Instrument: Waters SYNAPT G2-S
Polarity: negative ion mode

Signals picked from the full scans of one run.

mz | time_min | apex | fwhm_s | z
767.426 | 6.18 | 5.7e3 | 4 | -
359.125 | 6.23 | 1.2e4 | 4 | 1
297.134 | 6.23 | 1.2e4 | 5 | 1
241.073 | 6.26 | 7.1e3 | 4 | -
646.326 | 6.27 | 3.2e4 | 6 | 1
208.073 | 6.29 | 1.4e4 | 4 | -
209.079 | 6.31 | 1.1e4 | 4 | -
544.294 | 6.31 | 9.7e3 | 4 | 1
187.098 | 6.31 | 8.3e3 | 4 | -
855.480 | 6.31 | 6.8e3 | 4 | 1
360.148 | 6.34 | 1.1e4 | 4 | 1
518.289 | 6.38 | 3.2e4 | 9 | 1
660.341 | 6.38 | 2.7e4 | 4 | 1
514.318 | 6.38 | 2.0e4 | 9 | -
516.348 | 6.38 | 6.4e3 | 7 | -
515.102 | 6.38 | 6.1e3 | 8 | -
514.878 | 6.38 | 5.5e3 | 7 | -
582.271 | 6.39 | 2.0e5 | 10 | 1
530.279 | 6.39 | 2.2e4 | 5 | 1
650.258 | 6.39 | 1.6e4 | 7 | 1
1119.542 | 6.39 | 1.2e4 | 9 | 1
718.245 | 6.39 | 8.8e3 | 7 | 1
644.309 | 6.39 | 5.2e3 | 5 | 1
510.252 | 6.41 | 2.1e4 | 5 | 1
484.273 | 6.41 | 1.9e4 | 4 | 1
516.332 | 6.41 | 8.0e3 | 6 | -
1051.555 | 6.44 | 4.4e5 | 8 | 1
1029.573 | 6.44 | 2.0e5 | 4 | 1
515.175 | 6.44 | 8.9e3 | 6 | -
516.236 | 6.44 | 7.2e3 | 4 | -
515.040 | 6.44 | 5.4e3 | 8 | -
514.284 | 6.46 | 1.9e7 | 5 | 1
515.241 | 6.46 | 2.2e4 | 8 | -
515.001 | 6.46 | 6.7e3 | 5 | -
500.268 | 6.47 | 7.5e3 | 4 | 1
512.268 | 6.52 | 1.4e6 | 5 | 1
580.255 | 6.52 | 8.4e4 | 5 | 1
1047.524 | 6.54 | 1.6e4 | 5 | 1
648.243 | 6.54 | 1.3e4 | 5 | 1
530.278 | 6.54 | 1.0e4 | 6 | 1
716.229 | 6.54 | 8.3e3 | 5 | 1
498.289 | 6.59 | 1.9e5 | 4 | 1
566.276 | 6.59 | 1.6e4 | 5 | 1
646.325 | 6.62 | 6.2e3 | 4 | -
253.050 | 6.66 | 3.9e4 | 4 | 1
255.066 | 6.69 | 8.2e3 | 5 | -
260.093 | 6.69 | 6.3e3 | 4 | 1
496.273 | 6.72 | 7.6e4 | 4 | 1
564.260 | 6.72 | 8.1e3 | 4 | 1
494.257 | 6.74 | 1.1e4 | 4 | 1
512.268 | 6.76 | 1.1e5 | 7 | 1
580.255 | 6.76 | 9.8e3 | 7 | 1
544.294 | 6.78 | 1.2e5 | 4 | 1
561.309 | 6.78 | 9.8e3 | 5 | 1
566.276 | 6.80 | 5.0e4 | 4 | 1
634.263 | 6.80 | 6.1e3 | 4 | -
498.289 | 6.82 | 9.3e5 | 5 | 1
582.271 | 6.82 | 1.1e5 | 3 | 1
650.258 | 6.82 | 1.6e4 | 7 | 1
485.221 | 6.82 | 1.5e4 | 5 | 1
718.244 | 6.82 | 5.3e3 | 5 | -
559.293 | 6.84 | 1.6e4 | 4 | 1
1051.554 | 6.86 | 3.5e5 | 5 | 1
1029.572 | 6.86 | 2.9e5 | 4 | 1
484.273 | 6.86 | 5.4e4 | 4 | 1
514.283 | 6.87 | 3.1e7 | 4 | 1
515.238 | 6.87 | 3.0e4 | 4 | -
515.167 | 6.87 | 2.0e4 | 6 | 3
515.094 | 6.87 | 1.7e4 | 5 | -
515.205 | 6.87 | 1.6e4 | 4 | -
514.809 | 6.87 | 7.8e3 | 5 | -
515.387 | 6.89 | 2.0e4 | 5 | -
1119.542 | 6.89 | 1.2e4 | 7 | 1
650.258 | 6.91 | 1.7e4 | 4 | 1
718.244 | 6.91 | 7.2e3 | 4 | 1
423.275 | 6.92 | 6.2e3 | 4 | 1
485.221 | 6.96 | 3.8e4 | 5 | 1
510.252 | 6.96 | 2.4e4 | 5 | 1
507.202 | 6.96 | 9.4e3 | 5 | 1
663.337 | 6.96 | 5.3e3 | 6 | 1
498.288 | 6.99 | 8.1e4 | 7 | 1
566.276 | 6.99 | 7.1e3 | 7 | 1
547.293 | 7.00 | 5.4e3 | 5 | 1
369.228 | 7.02 | 1.5e5 | 4 | 1
647.343 | 7.02 | 4.7e4 | 4 | 1
437.215 | 7.02 | 3.6e4 | 4 | 1
715.330 | 7.02 | 1.2e4 | 3 | 1
471.311 | 7.02 | 7.2e3 | 3 | 1
505.202 | 7.02 | 5.3e3 | 4 | 1
583.311 | 7.04 | 8.5e3 | 4 | 1
464.301 | 7.06 | 8.4e3 | 3 | -
554.315 | 7.06 | 7.7e3 | 4 | 1
496.273 | 7.07 | 4.1e4 | 4 | 1
731.384 | 7.07 | 5.6e3 | 5 | -
487.237 | 7.09 | 8.6e5 | 4 | 1
509.218 | 7.09 | 1.2e5 | 4 | 1
561.309 | 7.09 | 7.2e4 | 4 | 1
577.205 | 7.09 | 1.5e4 | 4 | 1
997.461 | 7.09 | 1.1e4 | 3 | 1
529.283 | 7.09 | 8.8e3 | 4 | 1
